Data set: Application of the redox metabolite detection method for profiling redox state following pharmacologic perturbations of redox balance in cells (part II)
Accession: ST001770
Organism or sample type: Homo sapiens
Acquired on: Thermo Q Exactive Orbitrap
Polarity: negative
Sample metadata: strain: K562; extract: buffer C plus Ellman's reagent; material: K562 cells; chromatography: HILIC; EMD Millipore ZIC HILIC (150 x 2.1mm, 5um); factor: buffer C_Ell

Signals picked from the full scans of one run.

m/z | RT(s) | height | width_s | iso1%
328.880 | 1145 | 6.6e4 | 6 | -
82.975 | 1148 | 2.5e5 | 11 | -
294.921 | 1148 | 2.1e5 | 9 | -
266.929 | 1148 | 1.9e5 | 15 | -
306.922 | 1148 | 1.7e5 | 9 | -
200.957 | 1148 | 1.7e5 | 24 | -
344.878 | 1148 | 1.4e5 | 6 | -
739.262 | 1148 | 1.2e5 | 15 | -
648.120 | 1148 | 8.5e4 | 10 | -
262.907 | 1148 | 8.1e4 | 18 | -
692.785 | 1148 | 7.5e4 | 23 | -
291.896 | 1148 | 6.5e4 | 4 | -
229.023 | 1148 | 5.8e4 | 6 | -
386.881 | 1148 | 5.8e4 | 11 | -
767.419 | 1150 | 1.6e5 | 13 | -
845.230 | 1150 | 9.6e4 | 15 | -
434.844 | 1150 | 6.8e4 | 13 | -
185.972 | 1152 | 1.2e5 | 11 | -
222.915 | 1152 | 1.1e5 | 18 | -
224.916 | 1152 | 9.1e4 | 14 | -
142.983 | 1152 | 8.0e4 | 11 | -
141.982 | 1152 | 5.8e4 | 13 | -
95.980 | 1152 | 5.8e4 | 33 | -
683.272 | 1153 | 8.7e4 | 23 | -
122.972 | 1154 | 2.0e5 | 11 | -
172.958 | 1154 | 8.6e4 | 20 | -
789.409 | 1154 | 7.4e4 | 13 | -
134.986 | 1154 | 6.4e4 | 22 | -
944.360 | 1154 | 5.9e4 | 9 | -
732.095 | 1156 | 1.7e5 | 9 | -
87.045 | 1156 | 1.5e5 | 111 | -
873.383 | 1156 | 1.3e5 | 11 | -
767.750 | 1156 | 5.8e4 | 9 | -
156.943 | 1158 | 1.7e5 | 22 | -
895.373 | 1158 | 1.3e5 | 9 | -
116.959 | 1160 | 1.8e5 | 7 | -
772.748 | 1160 | 7.0e4 | 9 | -
673.770 | 1163 | 1.3e5 | 7 | -
620.786 | 1163 | 1.2e5 | 7 | -
693.766 | 1163 | 1.1e5 | 8 | 36
